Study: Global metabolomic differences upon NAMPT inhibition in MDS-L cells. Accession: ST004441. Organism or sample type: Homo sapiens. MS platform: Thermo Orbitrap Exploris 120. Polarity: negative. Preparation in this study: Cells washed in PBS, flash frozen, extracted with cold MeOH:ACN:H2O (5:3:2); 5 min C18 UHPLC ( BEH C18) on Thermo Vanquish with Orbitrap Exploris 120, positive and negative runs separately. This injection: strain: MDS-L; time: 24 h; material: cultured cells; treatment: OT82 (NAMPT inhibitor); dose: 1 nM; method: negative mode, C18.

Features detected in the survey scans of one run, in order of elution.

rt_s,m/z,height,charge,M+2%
1,97.041,1.3e5,-,-
1,87.045,6.2e4,-,-
2,97.041,1.2e5,-,-
3,124.040,7.2e4,-,-
4,121.030,1.0e5,-,-
4,96.960,1.1e5,-,-
6,118.016,3.0e4,-,-
7,121.030,1.0e5,-,-
7,72.009,8.7e4,-,-
8,203.023,8.0e4,-,-
8,124.040,7.9e4,-,-
10,124.040,8.1e4,-,-
10,109.041,6.1e4,-,-
10,94.981,1.5e5,-,-
11,97.041,1.2e5,-,-
11,118.927,5.2e4,-,-
11,94.030,3.4e4,-,-
12,109.041,7.0e4,-,-
13,103.004,6.5e4,-,-
14,118.016,3.3e4,-,-
14,97.041,1.2e5,-,-
15,121.030,1.0e5,-,-
15,114.934,8.5e4,-,-
15,116.035,8.2e4,-,-
17,113.024,6.9e4,-,-
17,94.030,3.0e4,-,-
17,97.041,1.2e5,-,-
17,124.040,7.5e4,-,-
17,109.041,5.1e4,-,-
19,89.024,1.0e5,-,-
19,118.016,2.7e4,-,-
21,112.986,8.8e4,-,-
21,124.040,7.4e4,-,-
21,127.040,3.7e4,-,-
21,121.030,9.6e4,-,-
22,72.009,9.9e4,-,-
22,188.972,1.0e5,-,-
23,109.041,6.9e4,-,-
23,94.030,3.2e4,-,-
24,188.972,1.1e5,-,-
24,121.030,8.6e4,-,-
24,97.041,1.0e5,-,-
25,121.030,9.7e4,-,-
26,89.024,9.3e4,-,-
27,146.963,2.6e4,-,-
27,124.040,7.2e4,-,-
28,109.041,7.3e4,-,-
28,97.041,1.0e5,-,-
28,121.030,9.9e4,-,-
30,116.973,1.0e5,-,-
31,120.032,1.1e5,-,-
31,177.968,1.2e5,-,-
31,187.010,1.3e5,-,-
32,621.929,3.2e4,-,-
32,622.927,2.8e4,-,-
32,69.009,8.1e4,-,-
32,562.906,3.6e4,-,-
32,129.056,6.7e4,-,-
32,527.971,4.4e4,-,-
32,316.890,3.8e4,-,-
33,325.065,7.9e4,-,-
33,633.127,1.2e5,1,-
33,287.982,8.0e4,-,-
33,342.044,5.7e4,-,-
33,587.030,4.5e4,-,-
33,628.056,4.0e4,-,-
33,196.023,3.5e4,-,-
33,360.971,3.5e4,-,-
33,274.966,3.4e4,-,-
33,655.109,2.8e4,-,-
33,306.067,2.0e5,-,-
33,232.940,1.7e5,-,-
33,403.008,1.3e5,-,-
33,216.854,1.2e5,-,-
33,124.040,7.8e4,-,-
33,170.939,3.0e4,-,-
33,126.949,2.7e4,-,-
33,268.916,3.3e5,-,-
33,103.004,8.9e4,-,-
33,281.448,8.0e4,-,-
33,113.024,7.8e4,-,-
33,419.988,7.5e4,-,-
33,316.060,3.8e4,-,-
34,401.051,2.6e5,1,-
34,213.908,1.6e5,-,-
34,164.957,1.3e5,-,-
34,517.964,9.0e4,-,-
34,500.985,8.1e4,-,-
34,214.906,5.2e4,-,-
34,178.973,3.3e5,-,-
34,302.534,3.3e5,-,-
34,254.959,3.1e5,-,-
34,194.901,2.8e5,-,-
34,418.030,2.3e5,-,-
34,212.910,1.3e5,-,-
34,236.948,1.2e5,-,-
34,240.943,1.0e5,-,-
34,434.864,9.9e4,-,-
34,333.029,9.6e4,-,-
34,349.841,9.0e4,-,-
